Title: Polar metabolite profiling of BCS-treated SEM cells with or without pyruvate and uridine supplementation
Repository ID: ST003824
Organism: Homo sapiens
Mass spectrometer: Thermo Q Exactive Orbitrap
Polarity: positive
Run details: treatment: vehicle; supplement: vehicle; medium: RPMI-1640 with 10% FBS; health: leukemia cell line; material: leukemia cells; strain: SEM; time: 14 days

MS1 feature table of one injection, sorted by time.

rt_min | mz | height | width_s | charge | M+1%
7.35 | 236.997 | 7.1e4 | 56 | - | -
7.35 | 74.072 | 6.7e4 | 9 | - | -
7.35 | 333.171 | 5.4e4 | 13 | - | -
7.35 | 258.169 | 5.3e4 | 13 | - | -
7.35 | 184.112 | 5.1e4 | 56 | - | -
7.35 | 97.991 | 4.6e4 | 39 | - | -
7.35 | 328.010 | 4.4e4 | 124 | - | -
7.35 | 211.132 | 4.0e4 | 19 | - | -
7.35 | 213.148 | 4.0e4 | 18 | - | -
7.35 | 114.127 | 3.7e4 | 7 | - | -
7.37 | 116.076 | 3.6e5 | 15 | - | -
7.37 | 121.087 | 2.0e5 | 13 | - | -
7.37 | 158.092 | 1.9e5 | 13 | - | -
7.37 | 321.127 | 1.6e5 | 16 | - | -
7.37 | 501.388 | 1.2e5 | 16 | 1 | 34
7.37 | 219.018 | 1.1e5 | 12 | - | -
7.37 | 536.164 | 1.1e5 | 128 | 1 | 45
7.37 | 274.273 | 9.5e4 | 42 | - | -
7.37 | 487.126 | 7.7e4 | 9 | - | -
7.37 | 293.195 | 6.8e4 | 32 | - | -
7.37 | 177.054 | 5.5e4 | 137 | - | -
7.37 | 356.121 | 5.1e4 | 6 | - | -
7.37 | 400.252 | 5.1e4 | 23 | - | -
7.37 | 87.104 | 4.9e4 | 16 | - | -
7.37 | 198.185 | 4.7e4 | 45 | - | -
7.37 | 179.063 | 4.2e4 | 57 | - | -
7.37 | 759.211 | 4.1e4 | 13 | - | -
7.37 | 310.221 | 4.0e4 | 15 | - | -
7.37 | 71.085 | 3.8e4 | 39 | - | -
7.37 | 187.096 | 3.8e4 | 44 | - | -
7.40 | 309.039 | 9.5e4 | 16 | - | -
7.40 | 234.096 | 7.2e4 | 67 | - | -
7.40 | 116.088 | 6.5e4 | 12 | - | -
7.40 | 403.303 | 6.4e4 | 34 | - | -
7.40 | 424.102 | 5.9e4 | 10 | - | -
7.40 | 389.030 | 5.6e4 | 15 | - | -
7.40 | 482.113 | 4.9e4 | 12 | - | -
7.40 | 294.115 | 4.8e4 | 42 | - | -
7.40 | 270.102 | 4.7e4 | 32 | - | -
7.40 | 289.071 | 4.7e4 | 15 | - | -
